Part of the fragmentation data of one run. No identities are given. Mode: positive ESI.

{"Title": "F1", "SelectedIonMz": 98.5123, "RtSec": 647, "mz_array": [77.998,79.026,86.006,87.004,88.021,96.010], "intensity_array": [90,57,133,999,65,934]}

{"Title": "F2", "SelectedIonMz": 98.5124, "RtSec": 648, "mz_array": [77.998,86.007,86.888,86.943,87.005,90.947,96.008], "intensity_array": [99,48,36,31,999,34,635]}

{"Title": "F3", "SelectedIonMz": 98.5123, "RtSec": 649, "mz_array": [77.997,82.996,86.008,87.004,88.001,88.026,90.953,95.012,96.010,97.010], "intensity_array": [106,55,60,999,53,60,49,53,839,58]}

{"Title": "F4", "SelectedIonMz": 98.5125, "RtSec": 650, "mz_array": [87.004,96.009], "intensity_array": [999,694]}

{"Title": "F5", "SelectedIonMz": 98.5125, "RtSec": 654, "mz_array": [78.000,87.004,96.009], "intensity_array": [242,439,999]}

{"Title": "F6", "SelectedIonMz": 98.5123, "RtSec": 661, "mz_array": [81.033,86.008,87.004,88.005,90.946,96.010], "intensity_array": [58,67,999,135,112,736]}

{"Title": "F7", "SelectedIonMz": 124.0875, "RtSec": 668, "mz_array": [89.991,95.057,96.045,96.080,97.061,99.948,106.074,117.956,119.015,124.085], "intensity_array": [62,75,100,54,87,75,381,79,129,999]}

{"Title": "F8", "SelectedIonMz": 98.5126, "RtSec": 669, "mz_array": [81.960,86.936,87.004,96.009], "intensity_array": [109,89,999,735]}

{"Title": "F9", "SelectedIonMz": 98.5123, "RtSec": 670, "mz_array": [77.001,78.000,82.999,86.025,87.004,88.026,90.952,95.005,96.007,96.110], "intensity_array": [116,67,112,96,999,103,90,96,514,84]}

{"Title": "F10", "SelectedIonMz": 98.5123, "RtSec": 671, "mz_array": [77.998,86.007,87.005,96.008,97.011], "intensity_array": [240,63,999,736,98]}

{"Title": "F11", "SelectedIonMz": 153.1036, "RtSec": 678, "mz_array": [110.079,113.965,114.056,122.084,123.091,135.090,140.069,145.995,153.101], "intensity_array": [72,114,54,88,83,189,41,52,999]}

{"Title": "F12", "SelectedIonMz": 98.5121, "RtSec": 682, "mz_array": [79.017,87.005,88.955,89.002,89.950,90.937,94.989,96.009], "intensity_array": [90,999,79,64,64,119,96,524]}

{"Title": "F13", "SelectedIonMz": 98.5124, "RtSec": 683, "mz_array": [77.998,87.004,88.022,90.941,96.010], "intensity_array": [56,999,53,58,372]}

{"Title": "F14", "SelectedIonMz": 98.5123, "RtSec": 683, "mz_array": [77.999,87.004,90.952,95.012,96.011], "intensity_array": [221,999,85,136,663]}

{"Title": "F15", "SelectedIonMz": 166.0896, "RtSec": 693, "mz_array": [96.081,103.056,107.058,120.080,121.070,121.085,124.088,125.088,131.042,132.054,139.086,140.947,148.078,149.048,166.090], "intensity_array": [32,30,72,999,35,33,265,33,69,39,66,41,32,56,541]}

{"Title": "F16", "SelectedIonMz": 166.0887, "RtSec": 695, "mz_array": [84.962,103.056,120.082,120.976,121.084,122.063,123.092,124.087,125.087,131.025,131.054,139.126,149.056,153.096], "intensity_array": [102,60,999,33,40,42,37,363,91,34,45,45,31,31]}

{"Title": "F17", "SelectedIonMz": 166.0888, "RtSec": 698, "mz_array": [83.062,103.055,107.047,120.081,121.083,124.088,126.094,137.067,166.089], "intensity_array": [45,49,56,999,43,113,34,31,195]}

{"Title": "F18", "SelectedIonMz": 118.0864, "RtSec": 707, "mz_array": [103.052,113.965,115.967,118.085], "intensity_array": [75,67,33,999]}

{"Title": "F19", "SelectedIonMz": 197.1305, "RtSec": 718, "mz_array": [112.054,151.124,154.058,154.071,155.068,163.068,167.985,169.139,197.133], "intensity_array": [91,137,77,83,46,65,68,43,999]}

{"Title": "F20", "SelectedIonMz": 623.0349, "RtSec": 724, "mz_array": [212.918,243.944,245.938,246.925,247.934,274.933,287.949,289.940,309.955,331.957,393.972,413.974,455.990,475.999,477.992,540.005,558.015,623.032], "intensity_array": [229,304,678,347,360,224,304,309,276,296,356,260,324,397,395,583,219,999]}

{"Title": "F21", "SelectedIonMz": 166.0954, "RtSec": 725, "mz_array": [83.062,84.042,103.060,120.082,121.083,124.089,125.074,126.091,143.922,148.073,148.092,149.087,150.062,166.097], "intensity_array": [36,97,50,740,55,674,61,32,34,91,104,34,45,999]}

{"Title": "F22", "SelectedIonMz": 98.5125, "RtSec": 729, "mz_array": [87.005,90.951,96.010,96.994,97.010], "intensity_array": [591,188,999,92,133]}

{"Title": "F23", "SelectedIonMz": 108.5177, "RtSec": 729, "mz_array": [77.997,87.004,95.010,96.012,98.012,99.012,99.951,105.017,106.021], "intensity_array": [115,880,86,999,127,132,99,123,115]}

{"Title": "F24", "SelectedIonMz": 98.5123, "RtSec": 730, "mz_array": [74.938,77.999,86.007,87.004,90.950,96.010,97.010], "intensity_array": [43,72,153,999,70,756,85]}

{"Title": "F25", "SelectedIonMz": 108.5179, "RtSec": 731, "mz_array": [78.001,82.995,85.008,86.006,87.003,96.010,98.946,105.015,105.961,106.012], "intensity_array": [175,61,52,114,999,754,59,155,52,144]}

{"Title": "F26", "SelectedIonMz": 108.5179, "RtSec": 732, "mz_array": [77.003,77.999,86.008,87.004,90.948,94.011,95.011,96.010,96.936,97.008,98.015,99.016,105.018], "intensity_array": [67,65,239,886,44,43,63,999,52,115,43,109,48]}

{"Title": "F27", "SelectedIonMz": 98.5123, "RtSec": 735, "mz_array": [78.000,86.005,87.005,88.006,90.953,90.983,95.013,96.011,97.007], "intensity_array": [45,49,999,32,47,45,112,603,95]}

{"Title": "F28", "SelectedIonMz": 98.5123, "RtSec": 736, "mz_array": [74.937,77.982,78.002,86.008,87.004,88.006,88.022,88.955,90.948,96.008,97.010], "intensity_array": [63,75,98,86,999,69,135,55,58,527,92]}

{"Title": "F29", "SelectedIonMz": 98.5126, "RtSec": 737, "mz_array": [77.998,83.993,87.003,88.004,96.010,97.010], "intensity_array": [180,105,999,79,659,396]}

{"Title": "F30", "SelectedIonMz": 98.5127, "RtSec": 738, "mz_array": [79.004,87.005,88.005,90.090,96.010,96.990,97.011], "intensity_array": [32,999,150,74,739,71,464]}

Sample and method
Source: Escherichia coli
Instrument: maXis 4G
Preparation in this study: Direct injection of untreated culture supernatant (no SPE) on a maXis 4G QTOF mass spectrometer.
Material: culture supernatant
Setting: American Gut bloom isolates
Extract: untreated, no SPE
Method: direct injection, maXis 4G
Project: AMG Bloom Attack untreated supernatant
MassIVE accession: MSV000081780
